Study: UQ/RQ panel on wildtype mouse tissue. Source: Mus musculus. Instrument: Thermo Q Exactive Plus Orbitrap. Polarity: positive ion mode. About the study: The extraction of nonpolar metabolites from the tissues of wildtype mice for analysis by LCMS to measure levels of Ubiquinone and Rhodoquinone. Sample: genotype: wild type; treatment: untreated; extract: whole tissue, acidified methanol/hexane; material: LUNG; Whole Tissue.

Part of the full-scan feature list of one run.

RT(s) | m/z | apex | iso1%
317 | 848.755 | 3.1e4 | -
317 | 847.758 | 3.0e4 | -
317 | 737.551 | 3.0e4 | -
317 | 647.464 | 2.8e4 | 52
317 | 863.616 | 2.6e4 | -
317 | 639.352 | 2.6e4 | -
317 | 905.637 | 2.5e4 | -
317 | 873.770 | 2.4e4 | -
317 | 809.594 | 2.3e4 | -
317 | 950.663 | 2.1e4 | -
317 | 801.596 | 1.9e4 | -
317 | 733.552 | 1.9e4 | -
317 | 710.504 | 1.5e4 | -
317 | 657.516 | 1.5e4 | -
317 | 675.485 | 1.4e4 | -
318 | 783.584 | 2.4e4 | 71
318 | 723.488 | 1.8e4 | -
319 | 764.677 | 1.5e4 | -
319 | 991.703 | 1.3e4 | -
319 | 624.622 | 1.3e4 | -
319 | 830.732 | 2.0e4 | -
320 | 676.662 | 3.6e4 | 46
320 | 872.716 | 3.1e4 | -
320 | 793.618 | 3.0e4 | -
320 | 758.579 | 2.3e4 | -
320 | 736.654 | 2.3e4 | 48
320 | 741.594 | 2.2e4 | 55
320 | 602.522 | 2.1e4 | -
320 | 721.483 | 1.6e4 | -
320 | 738.515 | 1.5e4 | -
320 | 640.347 | 1.4e4 | -
320 | 700.407 | 1.3e4 | -
320 | 794.620 | 3.2e4 | -
320 | 814.665 | 2.8e4 | -
320 | 658.647 | 2.4e4 | 52
320 | 806.689 | 2.3e4 | 66
320 | 711.641 | 2.2e4 | -
320 | 671.455 | 1.7e4 | -
320 | 802.596 | 1.4e4 | -
320 | 810.569 | 1.4e4 | -
320 | 780.668 | 1.3e4 | -
320 | 657.506 | 1.3e4 | -
321 | 811.644 | 2.5e4 | -
321 | 815.684 | 2.5e4 | -
321 | 614.489 | 2.3e4 | -
321 | 675.499 | 1.7e4 | -
321 | 604.607 | 1.6e4 | -
321 | 767.512 | 1.4e4 | -
322 | 947.728 | 3.5e4 | 61
322 | 666.696 | 2.6e4 | -
322 | 672.520 | 2.5e4 | -
322 | 658.517 | 2.4e4 | -
322 | 818.701 | 1.9e4 | -
322 | 833.688 | 1.9e4 | -
322 | 660.493 | 1.9e4 | -
322 | 796.519 | 2.4e4 | -
322 | 683.362 | 2.2e4 | -
323 | 716.556 | 2.0e4 | -
323 | 785.595 | 1.9e4 | -
323 | 666.683 | 1.7e4 | -
323 | 751.520 | 1.3e4 | -
323 | 879.583 | 3.4e4 | -
323 | 619.433 | 3.1e4 | -
323 | 951.668 | 3.1e4 | -
323 | 743.422 | 3.0e4 | -
323 | 967.649 | 2.9e4 | -
323 | 902.689 | 2.8e4 | -
323 | 929.702 | 2.8e4 | -
323 | 600.472 | 2.8e4 | -
323 | 953.699 | 2.6e4 | -
323 | 801.614 | 2.5e4 | -
323 | 880.611 | 2.4e4 | -
323 | 796.538 | 2.3e4 | -
323 | 742.542 | 2.2e4 | -
323 | 765.518 | 2.0e4 | -
323 | 748.541 | 2.0e4 | -
323 | 831.627 | 1.8e4 | -
323 | 827.609 | 1.7e4 | -
323 | 642.506 | 1.7e4 | -
323 | 786.597 | 1.7e4 | -
323 | 629.493 | 1.6e4 | -
323 | 769.593 | 1.6e4 | -
323 | 623.383 | 1.5e4 | -
323 | 816.665 | 1.4e4 | -
323 | 761.577 | 1.4e4 | -
323 | 627.397 | 1.4e4 | -
324 | 743.545 | 3.5e4 | -
324 | 754.567 | 2.9e4 | 48
324 | 744.546 | 2.7e4 | -
324 | 745.544 | 2.4e4 | -
324 | 829.723 | 2.3e4 | -
324 | 747.532 | 2.2e4 | -
324 | 784.582 | 1.6e4 | -
324 | 802.484 | 1.5e4 | -
325 | 856.770 | 3.3e4 | -
325 | 977.712 | 2.2e4 | -
325 | 971.776 | 1.8e4 | -
325 | 645.455 | 1.5e4 | -
325 | 737.556 | 3.4e4 | -
325 | 746.547 | 2.1e4 | -
